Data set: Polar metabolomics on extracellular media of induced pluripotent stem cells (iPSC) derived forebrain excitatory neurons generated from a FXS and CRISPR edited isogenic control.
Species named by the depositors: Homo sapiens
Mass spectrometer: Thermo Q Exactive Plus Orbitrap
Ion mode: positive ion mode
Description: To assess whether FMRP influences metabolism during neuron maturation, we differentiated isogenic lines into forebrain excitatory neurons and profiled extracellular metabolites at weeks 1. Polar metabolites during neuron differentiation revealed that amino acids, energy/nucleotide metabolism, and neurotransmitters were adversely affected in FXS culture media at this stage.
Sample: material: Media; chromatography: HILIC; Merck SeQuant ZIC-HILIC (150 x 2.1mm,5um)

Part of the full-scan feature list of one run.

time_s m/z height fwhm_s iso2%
211 139.050 3.8e5 6 -
211 180.130 1.7e5 45 -
211 178.115 1.7e5 20 -
211 321.167 9.2e4 29 -
211 160.076 8.9e4 36 -
211 236.073 6.6e4 35 -
211 104.037 5.0e4 19 -
211 130.050 4.9e4 13 -
211 135.081 3.9e4 17 -
213 232.118 1.3e5 17 -
213 344.127 6.2e4 43 -
213 241.986 5.6e4 20 -
213 109.101 5.0e4 14 -
213 132.089 3.6e4 9 -
214 149.071 1.3e5 22 -
214 184.097 1.1e5 35 -
214 89.108 4.6e4 27 -
215 111.056 3.5e5 73 -
215 177.139 1.5e5 32 -
215 126.055 1.2e5 16 -
215 179.120 1.1e5 75 -
215 196.133 1.1e5 56 -
215 295.201 6.6e4 46 -
215 82.066 5.0e4 22 -
215 83.086 4.3e4 17 -
217 138.066 2.6e5 127 -
217 118.091 9.4e4 26 -
217 137.071 8.0e4 9 -
217 108.056 6.7e4 141 -
217 215.077 5.4e4 55 -
217 205.091 3.9e4 12 -
217 193.083 3.2e4 12 -
218 170.129 4.0e4 12 -
218 173.082 3.7e4 10 -
218 144.138 3.6e4 12 -
220 156.981 5.9e4 74 -
221 111.092 5.6e5 26 -
221 188.164 4.1e5 25 -
221 137.071 1.1e5 58 -
221 191.085 6.5e4 32 -
221 162.077 4.4e4 35 -
223 150.077 2.1e5 17 -
223 106.087 1.4e5 141 -
223 163.086 3.7e4 13 -
224 87.056 3.4e5 19 -
224 194.067 4.2e4 22 -
226 170.073 5.6e5 12 -
226 84.081 2.8e5 149 -
226 119.086 1.1e5 86 -
226 153.077 1.1e5 71 -
226 122.037 7.8e4 16 -
226 132.056 6.8e4 56 -
226 180.113 6.7e4 139 -
227 170.071 2.7e5 7 -
227 164.093 1.4e5 130 -
227 212.033 1.1e5 35 -
227 134.081 9.6e4 39 -
227 100.087 4.6e4 27 -
228 93.045 5.4e5 20 -
228 210.196 1.5e5 62 -
228 176.093 8.6e4 87 -
228 209.128 7.2e4 32 -
228 177.088 4.8e4 48 -
230 196.078 3.2e5 16 -
230 159.113 1.9e5 154 -
230 274.055 1.8e5 12 -
230 193.097 1.5e5 17 -
230 347.141 1.2e5 13 -
230 195.081 9.4e4 14 -
230 151.061 6.3e4 121 -
230 179.081 5.4e4 33 -
230 188.128 5.0e4 22 -
230 140.047 4.6e4 12 -
231 138.055 1.1e5 84 -
231 227.122 1.0e5 26 -
231 106.065 9.8e4 17 -
231 102.067 7.4e4 117 -
231 259.190 7.2e4 52 -
231 104.037 5.7e4 45 -
231 272.185 4.8e4 12 -
231 246.134 4.8e4 52 -
231 149.074 3.6e4 13 -
233 171.078 4.5e5 16 -
233 158.096 3.1e5 160 -
233 372.319 1.5e5 101 -
233 416.373 7.6e4 14 -
233 96.056 7.5e4 143 -
233 236.164 7.0e4 108 -
233 124.039 7.0e4 35 -
233 125.090 6.4e4 97 -
233 144.138 6.1e4 12 -
233 144.113 5.9e4 69 -
233 173.088 5.3e4 14 -
233 197.129 5.2e4 55 -
233 269.211 4.7e4 13 -
233 180.088 4.5e4 56 -
233 111.044 4.5e4 17 -
233 84.064 3.5e4 19 -
233 139.062 3.3e4 16 -
234 170.065 1.5e5 10 -
234 303.123 1.4e5 10 -
234 131.162 1.3e5 80 -
234 96.081 1.3e5 16 -
234 117.066 8.2e4 150 -
234 208.133 7.7e4 69 -
234 141.983 5.0e4 10 -
234 197.981 4.9e4 14 -
234 176.082 4.5e4 22 -
234 169.069 4.5e4 17 -
236 152.082 2.0e5 59 -
236 170.105 1.4e5 16 -
236 98.080 9.6e4 71 -
236 222.112 7.9e4 51 -
236 169.986 5.5e4 72 -
236 112.095 4.6e4 67 -
236 335.158 4.5e4 30 -
237 150.128 1.8e5 97 -
237 138.103 1.6e5 146 -
237 180.138 1.4e5 64 -
237 167.082 1.3e5 38 -
237 193.108 1.1e5 146 -
237 229.155 1.1e5 22 -
237 122.060 6.4e4 64 -
237 182.118 5.1e4 13 -
237 107.049 5.0e4 29 -
237 137.107 4.9e4 62 -
237 206.154 3.7e4 23 -
237 192.102 3.7e4 28 -
237 238.180 2.9e4 12 -
239 168.066 2.8e5 27 -
239 377.145 1.1e5 23 -
239 144.928 9.3e4 49 -
239 459.148 9.1e4 36 -
239 399.127 7.0e4 16 -
239 154.061 6.0e4 87 -
239 157.988 5.6e4 66 -
239 132.089 5.0e4 14 -
239 133.101 4.3e4 19 -
240 123.055 4.6e5 56 -
240 405.199 1.2e5 81 -
240 214.108 7.3e4 52 -
240 182.190 4.7e4 16 -
240 215.158 4.5e4 13 -
241 151.058 8.7e4 25 -
243 118.123 5.6e5 22 -
243 123.092 1.1e5 72 -
243 200.128 5.9e4 26 -
243 254.175 3.7e4 16 -
244 87.092 1.6e5 143 -
244 279.159 1.3e5 134 -
244 132.056 5.1e4 46 -
244 252.025 4.1e4 26 -
244 186.944 3.5e4 19 -
246 136.056 5.9e4 17 -
246 165.066 4.3e4 32 -
246 241.986 4.0e4 32 -
246 118.093 3.8e4 9 -
246 234.149 3.3e4 10 -
247 150.077 2.5e5 59 -
247 434.098 8.0e4 41 -
247 220.083 5.9e4 49 -
247 208.181 5.1e4 69 -
247 178.035 3.9e4 10 -
247 174.077 3.9e4 9 -
247 162.077 3.8e4 13 -
247 159.149 3.7e4 29 -
249 86.097 4.2e5 49 -
249 127.050 1.2e5 90 -
249 236.092 1.2e5 20 -
249 146.081 1.1e5 61 -
249 283.165 6.5e4 46 -
249 234.918 5.3e4 62 -
249 89.108 4.5e4 41 -
249 172.170 4.4e4 39 -
249 194.104 3.8e4 29 -
249 198.124 3.6e4 23 -
249 211.108 3.2e4 12 -
250 125.071 3.4e5 149 -
250 85.077 2.8e5 146 -
250 178.132 7.3e4 15 -
250 161.082 6.3e4 56 -
250 121.051 5.1e4 39 -
250 202.922 4.5e4 17 -
252 102.128 2.7e5 150 -
252 114.111 3.6e4 32 -
252 107.049 3.1e4 7 -
253 102.092 1.5e5 156 -
253 296.051 4.8e4 26 -
253 147.055 4.7e4 33 -
253 140.107 4.6e4 51 -
253 201.139 4.1e4 17 -
253 244.059 3.8e4 22 -
253 164.118 3.6e4 20 -
254 136.058 4.2e4 12 -
254 169.142 3.9e4 25 -
256 128.071 3.1e5 32 -
256 163.075 3.6e4 16 -
256 144.048 3.5e4 12 -
256 87.100 3.1e4 12 -
257 142.086 1.1e5 149 -
